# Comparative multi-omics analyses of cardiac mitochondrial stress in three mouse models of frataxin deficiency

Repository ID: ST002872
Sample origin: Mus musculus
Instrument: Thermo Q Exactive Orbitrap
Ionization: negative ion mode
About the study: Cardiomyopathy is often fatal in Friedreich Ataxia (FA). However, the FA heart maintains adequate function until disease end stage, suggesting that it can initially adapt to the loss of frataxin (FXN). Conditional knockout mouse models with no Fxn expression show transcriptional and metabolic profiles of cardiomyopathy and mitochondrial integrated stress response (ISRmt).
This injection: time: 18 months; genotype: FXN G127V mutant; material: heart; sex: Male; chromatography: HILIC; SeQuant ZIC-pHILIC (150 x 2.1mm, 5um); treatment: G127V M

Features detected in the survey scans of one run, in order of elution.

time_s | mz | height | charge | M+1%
679 | 202.026 | 4.1e4 | - | -
679 | 150.001 | 4.1e4 | - | -
679 | 162.031 | 3.5e4 | - | -
679 | 288.066 | 3.2e4 | - | -
679 | 796.225 | 2.7e4 | - | -
679 | 388.067 | 2.1e4 | - | -
679 | 404.104 | 1.8e4 | - | -
679 | 166.054 | 1.5e4 | - | -
680 | 123.902 | 6.6e4 | - | -
680 | 631.176 | 4.6e4 | - | -
680 | 406.001 | 4.0e4 | - | -
680 | 329.062 | 3.6e4 | - | -
680 | 404.043 | 3.4e4 | - | -
680 | 208.061 | 2.1e4 | - | -
680 | 330.054 | 1.7e4 | - | -
680 | 200.056 | 1.4e4 | - | -
682 | 135.031 | 5.6e4 | - | -
682 | 100.961 | 3.6e4 | - | -
682 | 278.034 | 2.3e4 | - | -
682 | 697.102 | 1.6e4 | - | -
683 | 94.981 | 3.6e4 | - | -
683 | 615.157 | 3.0e4 | - | -
683 | 657.124 | 3.0e4 | - | -
683 | 148.044 | 2.0e4 | - | -
683 | 187.072 | 1.6e4 | - | -
683 | 334.071 | 1.4e4 | - | -
684 | 175.025 | 1.1e5 | - | -
684 | 488.162 | 5.7e4 | - | -
684 | 491.076 | 4.4e4 | - | -
684 | 154.025 | 3.9e4 | - | -
684 | 404.054 | 2.9e4 | - | -
684 | 267.065 | 2.9e4 | - | -
684 | 281.027 | 2.8e4 | - | -
684 | 138.028 | 2.0e4 | - | -
684 | 136.015 | 1.9e4 | - | -
684 | 169.025 | 1.9e4 | - | -
685 | 475.112 | 1.1e5 | - | -
685 | 497.094 | 6.7e4 | - | -
685 | 338.066 | 5.2e4 | - | -
685 | 124.051 | 3.5e4 | - | -
685 | 177.030 | 3.2e4 | - | -
685 | 268.086 | 3.0e4 | - | -
685 | 112.012 | 1.8e4 | - | -
685 | 426.035 | 1.7e4 | - | -
687 | 493.109 | 8.9e4 | - | -
687 | 304.079 | 4.3e4 | - | -
687 | 87.045 | 3.9e4 | - | -
687 | 125.044 | 2.6e4 | - | -
687 | 516.093 | 2.0e4 | - | -
687 | 171.041 | 1.6e4 | - | -
688 | 138.031 | 6.4e4 | - | -
688 | 329.112 | 3.6e4 | - | -
688 | 193.035 | 3.5e4 | - | -
688 | 141.056 | 3.2e4 | - | -
688 | 316.070 | 3.2e4 | - | -
688 | 181.025 | 3.1e4 | - | -
688 | 211.001 | 2.8e4 | - | -
688 | 156.001 | 2.4e4 | - | -
688 | 111.045 | 2.1e4 | - | -
688 | 247.093 | 2.0e4 | - | -
689 | 173.045 | 3.8e4 | - | -
689 | 171.139 | 2.8e4 | - | -
689 | 83.014 | 2.2e4 | - | -
689 | 266.089 | 2.0e4 | - | -
689 | 232.082 | 2.0e4 | - | -
690 | 515.090 | 1.1e5 | - | -
690 | 166.018 | 9.7e4 | - | -
690 | 228.036 | 6.2e4 | - | -
690 | 128.030 | 5.8e4 | - | -
690 | 359.044 | 5.5e4 | - | -
690 | 145.805 | 5.4e4 | - | -
690 | 146.289 | 5.4e4 | - | -
690 | 201.981 | 4.7e4 | - | -
690 | 335.064 | 4.7e4 | - | -
690 | 413.080 | 4.2e4 | - | -
690 | 484.116 | 4.0e4 | - | -
690 | 486.091 | 3.6e4 | - | -
690 | 189.030 | 3.4e4 | - | -
690 | 157.062 | 3.0e4 | - | -
690 | 464.110 | 2.8e4 | - | -
690 | 537.072 | 2.7e4 | - | -
690 | 139.023 | 2.2e4 | - | -
690 | 424.033 | 2.1e4 | - | -
690 | 145.618 | 2.0e4 | - | -
691 | 183.971 | 9.6e4 | - | -
691 | 146.034 | 9.3e4 | - | -
691 | 317.057 | 8.1e4 | - | -
691 | 244.022 | 8.0e4 | - | -
691 | 308.098 | 6.9e4 | - | -
691 | 244.014 | 6.8e4 | - | -
691 | 266.005 | 6.0e4 | - | -
691 | 331.055 | 6.0e4 | - | -
691 | 353.027 | 5.9e4 | - | -
691 | 293.042 | 4.8e4 | - | -
691 | 500.080 | 4.6e4 | - | -
691 | 478.099 | 4.3e4 | - | -
691 | 204.004 | 4.2e4 | - | -
691 | 152.002 | 4.1e4 | - | -
691 | 704.109 | 3.7e4 | - | -
691 | 506.098 | 3.5e4 | - | -
691 | 185.057 | 3.2e4 | - | -
691 | 231.023 | 2.7e4 | - | -
691 | 357.133 | 2.5e4 | - | -
691 | 164.994 | 2.5e4 | - | -
691 | 423.029 | 2.4e4 | - | -
691 | 280.103 | 2.3e4 | - | -
691 | 195.041 | 2.0e4 | - | -
691 | 317.065 | 1.8e4 | - | -
693 | 152.046 | 5.3e4 | - | -
693 | 151.998 | 2.9e4 | - | -
693 | 522.062 | 2.5e4 | - | -
693 | 138.982 | 2.3e4 | - | -
693 | 137.010 | 1.8e4 | - | -
693 | 135.056 | 1.7e4 | - | -
693 | 170.082 | 1.7e4 | - | -
694 | 135.050 | 6.9e4 | - | -
694 | 337.050 | 5.4e4 | - | -
694 | 455.095 | 3.8e4 | - | -
694 | 139.999 | 3.2e4 | - | -
694 | 131.091 | 3.1e4 | - | -
694 | 650.214 | 2.6e4 | - | -
694 | 204.030 | 2.3e4 | - | -
694 | 160.040 | 2.2e4 | - | -
694 | 320.011 | 2.2e4 | - | -
694 | 119.024 | 2.2e4 | - | -
694 | 119.039 | 2.1e4 | - | -
695 | 416.141 | 9.4e4 | - | -
695 | 252.055 | 9.0e4 | - | -
695 | 302.055 | 4.8e4 | - | -
695 | 146.060 | 3.4e4 | - | -
695 | 129.032 | 3.3e4 | - | -
695 | 788.088 | 3.3e4 | - | -
695 | 181.062 | 2.5e4 | - | -
695 | 192.066 | 2.5e4 | - | -
695 | 144.038 | 2.3e4 | - | -
695 | 175.051 | 1.8e4 | - | -
696 | 766.106 | 8.3e4 | 1 | 28
696 | 634.152 | 8.1e4 | - | -
696 | 141.019 | 4.9e4 | - | -
696 | 139.051 | 4.1e4 | - | -
696 | 337.078 | 2.8e4 | - | -
696 | 128.042 | 2.5e4 | - | -
698 | 133.999 | 8.1e4 | - | -
698 | 470.100 | 2.7e4 | - | -
698 | 145.087 | 2.7e4 | - | -
698 | 269.088 | 2.5e4 | - | -
698 | 250.031 | 2.4e4 | - | -
698 | 317.030 | 2.4e4 | - | -
698 | 188.035 | 1.7e4 | - | -
698 | 109.007 | 1.6e4 | - | -
699 | 323.047 | 7.2e4 | - | -
699 | 128.030 | 6.0e4 | - | -
699 | 383.551 | 4.2e4 | - | -
699 | 155.035 | 4.0e4 | - | -
699 | 96.987 | 2.8e4 | - | -
699 | 76.012 | 2.5e4 | - | -
699 | 125.900 | 2.1e4 | - | -
699 | 89.028 | 2.1e4 | - | -
699 | 118.005 | 2.0e4 | - | -
700 | 251.052 | 1.0e5 | - | -
700 | 402.125 | 7.1e4 | - | -
700 | 456.085 | 3.9e4 | - | -
700 | 132.040 | 3.6e4 | - | -
700 | 154.025 | 3.5e4 | - | -
700 | 237.124 | 3.3e4 | - | -
700 | 450.067 | 2.7e4 | - | -
700 | 182.009 | 2.0e4 | - | -
700 | 112.987 | 1.8e4 | - | -
700 | 136.991 | 1.7e4 | - | -
701 | 487.100 | 7.8e4 | - | -
701 | 127.999 | 5.8e4 | - | -
701 | 213.017 | 2.2e4 | - | -
701 | 196.061 | 2.2e4 | - | -
701 | 172.098 | 2.1e4 | - | -
701 | 114.030 | 1.9e4 | - | -
701 | 128.074 | 1.9e4 | - | -
703 | 267.072 | 9.3e4 | - | -
703 | 287.038 | 8.3e4 | - | -
703 | 115.921 | 6.8e4 | - | -
703 | 642.119 | 5.7e4 | - | -
703 | 129.030 | 4.1e4 | - | -
703 | 148.015 | 2.3e4 | - | -
703 | 461.096 | 2.2e4 | - | -
704 | 253.050 | 7.6e4 | - | -
704 | 279.027 | 4.1e4 | - | -
704 | 444.045 | 2.8e4 | - | -
704 | 247.971 | 2.7e4 | - | -
704 | 289.054 | 2.5e4 | - | -
704 | 343.118 | 2.4e4 | - | -
704 | 85.004 | 2.1e4 | - | -
704 | 190.051 | 2.0e4 | - | -
704 | 156.998 | 1.7e4 | - | -
704 | 180.041 | 1.6e4 | - | -
704 | 108.996 | 1.4e4 | - | -
705 | 436.052 | 9.1e4 | - | -
705 | 289.026 | 7.9e4 | - | -
705 | 326.110 | 7.6e4 | - | -
705 | 265.067 | 6.7e4 | - | -
705 | 110.985 | 5.5e4 | - | -
705 | 458.033 | 4.7e4 | - | -
